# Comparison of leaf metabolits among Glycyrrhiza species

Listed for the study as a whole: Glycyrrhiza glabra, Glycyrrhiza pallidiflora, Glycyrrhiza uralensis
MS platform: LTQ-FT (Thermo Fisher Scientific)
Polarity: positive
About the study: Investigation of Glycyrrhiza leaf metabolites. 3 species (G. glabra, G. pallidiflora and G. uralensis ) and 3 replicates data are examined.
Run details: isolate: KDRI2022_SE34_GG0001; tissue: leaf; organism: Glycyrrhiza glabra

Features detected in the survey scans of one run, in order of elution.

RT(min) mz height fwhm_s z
42.14 1075.546 3.4e4 7 1
42.14 349.679 2.6e4 7 -
42.16 681.312 1.4e5 9 1
42.16 681.331 1.1e5 9 1
42.16 273.110 7.8e4 15 -
42.16 353.175 7.4e4 9 1
42.16 359.140 6.9e4 13 -
42.16 397.227 6.7e4 9 1
42.16 359.146 5.1e4 13 1
42.16 315.152 4.7e4 9 -
42.16 667.327 4.4e4 10 -
42.16 340.663 3.9e4 6 2
42.16 381.206 2.8e4 13 -
42.16 397.243 2.6e4 9 -
42.20 273.107 1.1e5 10 -
42.20 398.241 7.8e4 7 -
42.20 339.122 7.0e4 7 -
42.20 261.112 7.0e4 10 -
42.20 341.175 5.8e4 7 -
42.20 657.342 5.7e4 10 1
42.20 400.145 3.9e4 7 -
42.20 698.357 3.9e4 10 -
42.20 698.337 3.9e4 9 -
42.20 1009.511 3.6e4 10 -
42.20 675.373 3.5e4 10 -
42.20 340.671 3.0e4 7 -
42.22 703.325 3.9e4 9 1
42.26 399.133 9.4e4 9 1
42.26 259.094 8.9e4 11 1
42.26 674.369 7.6e4 12 -
42.26 399.140 5.8e4 10 -
42.26 339.115 3.3e4 8 -
42.26 325.144 2.6e4 12 -
42.28 339.123 1.4e5 6 -
42.28 259.099 7.0e4 6 -
42.28 381.206 6.4e4 8 1
42.28 340.126 5.3e4 6 -
42.28 937.478 4.1e4 9 1
42.28 247.097 3.5e4 11 -
42.28 331.153 3.1e4 5 -
42.28 422.165 3.1e4 5 -
42.30 339.159 5.9e4 5 -
42.30 383.103 3.8e4 12 -
42.30 385.165 2.9e4 8 -
42.32 896.508 4.5e4 16 -
42.34 399.206 5.5e4 9 1
42.34 343.154 3.6e4 8 -
42.34 725.369 3.3e4 12 -
42.34 340.162 3.2e4 5 -
42.37 806.455 8.6e4 8 1
42.37 811.409 8.4e4 11 1
42.37 421.150 8.2e4 8 1
42.37 416.195 7.6e4 8 1
42.37 699.281 7.6e4 9 1
42.37 416.203 5.9e4 8 -
42.37 297.149 3.7e4 5 -
42.37 437.137 3.5e4 5 -
42.37 458.254 3.4e4 13 -
42.37 653.275 3.4e4 19 -
42.37 377.042 3.2e4 21 -
42.37 339.151 2.8e4 8 -
42.39 531.293 4.4e4 8 1
42.39 827.442 2.7e4 25 -
42.41 330.178 9.9e4 7 -
42.41 895.504 9.2e4 16 -
42.41 890.549 7.9e4 12 1
42.41 235.181 7.6e4 14 -
42.41 491.301 4.5e4 8 -
42.41 953.474 3.5e4 8 1
42.41 404.207 3.4e4 8 -
42.44 378.035 1.3e5 79 1
42.44 810.416 6.2e4 19 2
42.44 308.001 5.9e4 39 -
42.44 767.344 5.5e4 10 1
42.44 309.998 4.9e4 43 -
42.44 948.519 4.1e4 8 1
42.44 235.177 4.1e4 16 -
42.44 600.414 3.2e4 8 -
42.44 942.372 3.1e4 8 1
42.44 1123.596 2.7e4 14 1
42.46 599.410 5.0e4 7 -
42.48 379.181 4.0e4 11 1
42.50 379.187 2.8e4 10 -
42.53 709.228 3.4e4 6 -
42.55 299.055 8.3e4 11 -
42.55 356.118 7.2e4 8 -
42.55 380.194 3.1e4 4 -
42.55 299.049 2.7e4 10 -
42.57 415.211 4.4e4 6 -
42.57 505.185 4.0e4 6 -
42.57 779.307 3.9e4 10 -
42.60 213.096 2.6e4 7 -
42.62 357.138 1.3e5 12 1
42.62 407.174 9.8e4 10 1
42.62 212.595 8.3e4 9 2
42.62 212.594 7.9e4 12 2
42.62 212.598 5.6e4 10 2
42.62 505.186 3.9e4 8 -
42.62 351.123 3.9e4 10 -
42.62 705.270 3.7e4 9 -
